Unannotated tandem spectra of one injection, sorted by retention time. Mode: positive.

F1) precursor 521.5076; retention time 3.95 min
mz = 303.135 337.115 340.037 451.507 475.293 498.480 500.224 507.488 512.651 519.787
Int. = 535 561 622 710 552 999 719 824 596 570

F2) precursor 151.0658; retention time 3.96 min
mz = 89.053 107.083 107.098 111.080 128.023 129.152 132.003 134.007 137.059 138.043
Int. = 794 525 999 538 435 525 730 500 628 628

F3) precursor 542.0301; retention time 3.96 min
mz = 226.963 319.946 330.972 417.896 442.650 465.326 498.496 499.005 507.492 519.512
Int. = 309 313 305 334 313 330 936 300 999 436

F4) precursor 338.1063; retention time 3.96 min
mz = 111.097 123.122 166.088 183.064 194.000 251.149 288.273 303.079 313.209 338.109
Int. = 617 801 867 749 815 815 749 881 736 999

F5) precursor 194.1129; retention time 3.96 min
mz = 89.060 117.067 117.095 125.078 133.977 152.093 166.986 175.105 192.078 194.111
Int. = 429 396 355 402 436 416 382 349 442 999

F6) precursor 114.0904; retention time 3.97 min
mz = 113.077 113.884 114.039 114.092
Int. = 387 335 393 999

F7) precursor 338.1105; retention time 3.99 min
mz = 82.026 178.013 193.010 202.093 243.028 243.072 267.096 273.163 304.077 319.308
Int. = 773 689 607 559 725 999 619 666 725 571

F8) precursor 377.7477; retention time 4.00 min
mz = 98.102 102.095 123.120 245.050 247.095 250.086 298.934 329.861 331.242 363.307
Int. = 554 999 537 537 604 571 596 562 546 613

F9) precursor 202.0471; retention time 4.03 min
mz = 87.031 123.076 146.072 159.979 162.000 162.018 173.083 176.014 180.018 181.087
Int. = 791 659 593 747 571 758 999 593 681 703

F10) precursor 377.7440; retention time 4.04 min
mz = 102.093 171.122 180.152 193.130 194.141 196.068 202.106 220.144 296.222 330.953
Int. = 479 513 486 999 479 378 385 513 547 432

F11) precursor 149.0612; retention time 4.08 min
mz = 91.057 97.006 103.049 105.067 122.020 127.013 127.031 127.985 132.010 149.057
Int. = 558 480 472 465 999 310 550 380 465 604

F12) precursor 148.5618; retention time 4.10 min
mz = 97.995 121.033 130.003 132.006 136.048
Int. = 905 624 734 999 921

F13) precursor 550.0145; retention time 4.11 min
mz = 282.907 442.516 492.415 519.513 526.999 527.962 531.480 532.015 536.962 540.508
Int. = 460 539 453 510 597 554 474 453 460 999

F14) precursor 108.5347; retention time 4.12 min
mz = 87.007 88.022 89.944 95.027 96.006 97.027
Int. = 869 767 680 246 739 999

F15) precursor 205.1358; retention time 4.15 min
mz = 87.027 87.045 99.041 141.098 147.082 158.957 159.000 182.991 195.031 197.001
Int. = 666 999 735 850 413 344 735 735 586 459

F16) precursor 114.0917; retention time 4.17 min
mz = 102.815 114.091
Int. = 180 999

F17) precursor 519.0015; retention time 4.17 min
mz = 105.042 141.056 200.026 299.067 336.844 395.487 426.140 498.500 507.985 510.011
Int. = 405 431 392 438 392 823 385 999 450 392

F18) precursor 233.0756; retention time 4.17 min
mz = 91.056 171.033 178.985 191.084 197.119 209.187 222.142 226.875 229.042 233.079
Int. = 503 496 404 432 347 390 553 333 404 999

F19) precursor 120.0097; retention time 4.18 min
mz = 88.021 96.993 98.987 102.974 109.024 115.002 120.011
Int. = 810 540 486 513 594 513 999

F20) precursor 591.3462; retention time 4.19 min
mz = 151.995 191.091 206.108 233.131 234.136 278.187 278.231 279.190 529.814 588.356
Int. = 126 113 119 117 110 999 110 349 161 128

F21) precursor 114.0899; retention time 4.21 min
mz = 91.020 96.082 97.061 100.025 112.035 114.093
Int. = 257 141 165 200 206 999

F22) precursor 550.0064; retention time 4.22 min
mz = 87.040 132.007 170.981 324.042 519.021 528.561 531.490 531.976 532.000 539.005
Int. = 554 515 539 546 999 523 562 554 570 546

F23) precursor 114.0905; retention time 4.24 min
mz = 86.871 114.092
Int. = 168 999

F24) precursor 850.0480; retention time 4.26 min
mz = 163.028 227.924 268.997 391.962 574.461 675.967 807.999 808.986 809.024 850.044
Int. = 205 289 167 151 158 165 999 203 256 526

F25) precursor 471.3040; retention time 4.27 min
mz = 102.091 103.090 123.121 161.017 186.113 274.011 298.167 317.063 341.237 471.307
Int. = 653 252 297 283 270 283 270 270 306 999

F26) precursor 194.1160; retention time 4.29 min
mz = 87.044 89.068 90.065 108.964 136.074 137.092 147.039 159.118 184.060 194.117
Int. = 911 970 705 999 779 646 881 661 735 984

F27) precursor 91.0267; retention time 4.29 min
mz = 77.841 78.865 79.016 88.026
Int. = 356 233 739 999

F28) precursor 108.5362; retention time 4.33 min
mz = 89.504 98.509 99.009 99.826 106.519
Int. = 521 999 444 120 427

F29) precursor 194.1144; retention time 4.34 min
mz = 135.042 152.061 163.071 169.985 184.093 194.114
Int. = 368 280 304 368 400 999

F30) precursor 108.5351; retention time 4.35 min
mz = 87.012 88.024 90.944 98.011
Int. = 999 210 548 322

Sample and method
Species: Homo sapiens
Instrument: maXis
Study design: Forensic study of skin chemistry from swabs of volunteers' hands (fingers and palm) and of their personal objects such as phones, keys and wallets. Samples come from many healthy volunteers, analysed by LC-MS/MS.
Method: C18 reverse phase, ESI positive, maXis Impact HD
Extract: ethanol-water (1:1)
Material: skin swab, pinky finger
Data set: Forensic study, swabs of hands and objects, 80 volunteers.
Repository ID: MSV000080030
